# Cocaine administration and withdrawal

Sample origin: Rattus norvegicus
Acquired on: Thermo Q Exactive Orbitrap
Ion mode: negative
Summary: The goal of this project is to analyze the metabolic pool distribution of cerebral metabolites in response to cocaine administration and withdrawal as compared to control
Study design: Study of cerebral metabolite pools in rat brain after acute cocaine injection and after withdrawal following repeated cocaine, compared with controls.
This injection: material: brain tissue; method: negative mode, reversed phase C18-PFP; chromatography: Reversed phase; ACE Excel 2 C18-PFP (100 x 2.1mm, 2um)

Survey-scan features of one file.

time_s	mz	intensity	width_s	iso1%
280	242.4	9.4e3	4	-
280	772.2	7.2e3	2	55
280	453.3	6.5e3	7	-
281	628.6	7.4e3	3	-
281	366.2	7.0e3	10	-
281	545.2	6.5e3	5	57
281	388.2	7.8e3	5	-
281	593.3	6.9e3	3	46
281	498.4	5.7e3	4	-
283	364.2	1.4e4	2	-
283	253.2	1.2e4	2	-
283	448.1	6.1e3	4	-
283	167.0	1.4e4	8	-
283	441.1	1.0e4	2	42
283	525.1	5.7e3	2	55
284	271.1	1.9e4	2	-
284	339.2	1.5e4	2	-
284	315.2	1.2e4	4	33
284	507.0	5.4e3	7	-
284	399.2	3.0e4	2	24
284	188.2	1.8e4	2	-
284	505.2	1.1e4	2	49
284	482.3	9.3e3	3	-
284	588.4	8.9e3	5	-
284	878.0	7.3e3	2	-
284	484.5	7.2e3	11	-
284	694.4	6.2e3	2	-
284	487.3	5.8e3	5	-
285	301.2	1.0e4	2	-
285	440.4	9.5e3	7	-
285	471.4	6.4e3	2	-
287	320.3	1.7e4	2	30
287	380.2	8.0e3	2	-
287	342.3	7.2e3	2	-
287	193.1	7.1e3	3	21
287	303.1	2.0e4	2	-
287	356.4	1.8e4	4	-
287	425.2	1.5e4	2	34
287	250.8	1.1e4	29	-
287	272.8	8.4e3	13	-
287	281.2	1.0e4	3	-
287	273.0	6.5e3	6	-
288	355.1	1.2e4	2	-
288	502.3	8.6e3	3	-
288	363.0	6.4e3	2	-
288	940.7	5.8e3	2	-
288	359.3	2.6e4	2	30
288	227.1	1.7e4	2	-
288	348.0	1.0e4	2	-
288	478.3	6.0e3	5	-
288	440.8	5.7e3	3	-
288	372.3	5.6e3	10	-
289	506.0	1.9e4	2	-
289	528.1	6.4e3	3	-
289	465.2	5.4e3	3	-
289	406.3	3.6e4	2	25
289	505.5	1.6e4	6	-
289	428.3	1.1e4	2	-
289	477.2	1.0e4	3	-
289	209.2	9.0e3	3	-
289	506.6	8.7e3	5	-
289	511.6	7.3e3	5	-
289	985.7	5.9e3	3	-
290	317.1	2.4e4	2	31
290	405.4	1.2e4	3	-
290	527.4	8.2e3	6	-
290	369.3	7.8e3	3	-
290	471.3	5.8e3	1	-
290	679.7	5.6e3	2	-
290	379.3	3.3e4	2	-
290	510.8	7.4e3	3	-
291	344.5	2.4e4	2	-
291	343.5	1.9e4	2	-
291	327.3	1.1e4	2	35
291	342.5	1.0e4	2	-
291	341.4	8.2e3	2	-
291	367.4	7.8e3	2	-
291	340.4	6.3e3	7	-
292	857.1	3.5e4	2	-
292	335.2	3.5e4	2	24
292	213.1	3.3e4	2	10
292	270.3	1.7e4	2	16
292	861.0	1.2e4	2	-
292	585.3	9.3e3	3	-
292	524.4	5.4e3	4	-
292	156.2	3.0e4	2	-
292	563.3	2.2e4	2	33
292	337.3	1.7e4	2	36
292	693.5	1.6e4	2	54
292	441.3	9.7e3	3	-
292	325.3	9.1e3	3	-
292	861.6	6.6e3	4	-
293	239.2	1.0e4	2	-
293	455.4	1.9e4	2	23
293	383.3	1.1e4	2	37
293	431.3	1.0e4	2	-
293	348.3	8.3e3	2	-
293	916.3	6.0e3	3	-
293	986.6	5.4e3	5	-
293	394.3	3.4e4	2	43
